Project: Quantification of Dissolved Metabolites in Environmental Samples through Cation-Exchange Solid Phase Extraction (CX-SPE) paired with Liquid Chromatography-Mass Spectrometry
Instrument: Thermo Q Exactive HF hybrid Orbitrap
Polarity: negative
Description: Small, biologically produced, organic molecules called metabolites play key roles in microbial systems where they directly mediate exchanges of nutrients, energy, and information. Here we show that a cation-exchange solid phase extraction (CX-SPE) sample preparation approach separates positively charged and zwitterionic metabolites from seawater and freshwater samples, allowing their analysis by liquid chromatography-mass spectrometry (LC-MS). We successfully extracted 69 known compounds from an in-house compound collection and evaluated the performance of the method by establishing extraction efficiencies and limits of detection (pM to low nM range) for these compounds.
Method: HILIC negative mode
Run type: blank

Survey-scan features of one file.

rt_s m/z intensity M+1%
950 158.892 7.7e4 -
950 238.870 7.5e4 -
951 162.893 1.4e5 -
951 159.893 1.1e5 -
951 240.871 1.1e5 -
951 164.895 8.1e4 -
952 156.894 1.1e5 -
952 161.893 6.1e4 -
958 137.054 3.4e4 -
959 116.982 5.2e4 -
959 240.089 5.0e4 -
959 172.070 4.3e4 -
959 218.068 3.8e4 -
960 61.003 6.4e4 -
960 230.105 6.3e4 -
960 219.088 4.5e4 -
960 220.084 4.3e4 -
960 108.032 4.2e4 -
960 97.003 4.0e4 -
960 112.014 3.7e4 -
960 123.030 3.6e4 -
960 61.005 3.6e4 -
961 141.000 1.5e5 -
961 61.017 1.1e5 -
961 212.017 6.5e4 -
961 157.011 5.9e4 -
961 117.020 5.4e4 -
961 98.964 4.1e4 -
961 182.057 3.5e4 -
962 61.027 8.1e4 -
962 158.035 6.8e4 -
962 211.912 3.6e4 -
962 99.044 3.6e4 -
963 125.899 5.2e4 -
963 189.089 3.6e4 -
965 214.081 2.2e5 -
965 153.066 3.5e4 -
965 107.037 8.2e4 -
965 215.068 3.5e4 -
966 167.836 3.7e4 -
967 212.018 7.5e4 -
968 164.046 1.4e5 -
968 165.078 1.1e5 -
968 140.046 1.1e5 -
968 158.046 1.1e5 -
968 94.004 1.0e5 -
968 228.089 9.8e4 -
968 138.019 7.9e4 -
968 79.029 6.9e4 -
968 121.059 6.0e4 -
968 141.030 5.3e4 -
968 149.083 4.7e4 -
968 131.043 4.6e4 -
968 223.073 4.4e4 -
968 108.044 4.3e4 -
968 436.835 4.3e4 -
968 84.044 4.1e4 -
968 137.071 3.9e4 -
968 244.084 3.9e4 -
968 170.047 3.9e4 -
968 220.084 3.7e4 -
968 92.013 3.6e4 -
968 124.059 3.5e4 -
968 257.116 3.5e4 -
968 253.084 3.4e4 -
969 134.071 1.2e5 -
969 229.084 5.4e4 -
969 350.870 4.2e4 -
969 109.941 4.1e4 -
969 155.045 3.9e4 -
969 123.067 3.5e4 -
969 440.861 3.4e4 -
970 94.040 4.6e4 -
971 119.035 4.1e4 -
971 151.070 3.5e4 -
972 227.207 5.0e4 -
972 135.038 4.1e4 -
972 137.054 4.0e4 -
972 252.100 3.5e4 -
973 161.008 9.7e4 -
973 192.911 8.6e4 -
973 273.883 4.5e4 -
975 195.906 2.0e5 -
975 272.884 1.6e5 -
975 99.925 1.3e5 -
975 143.915 6.3e4 -
976 136.891 9.6e4 -
976 212.131 7.0e4 -
976 112.051 4.3e4 -
977 118.926 7.8e4 -
977 122.071 6.2e4 -
977 160.070 4.0e4 -
978 114.933 1.4e5 -
978 210.078 1.1e5 -
978 196.062 9.5e4 -
978 164.082 8.7e4 -
978 174.078 6.3e4 -
978 153.030 5.3e4 -
978 178.073 4.2e4 -
978 158.055 4.0e4 -
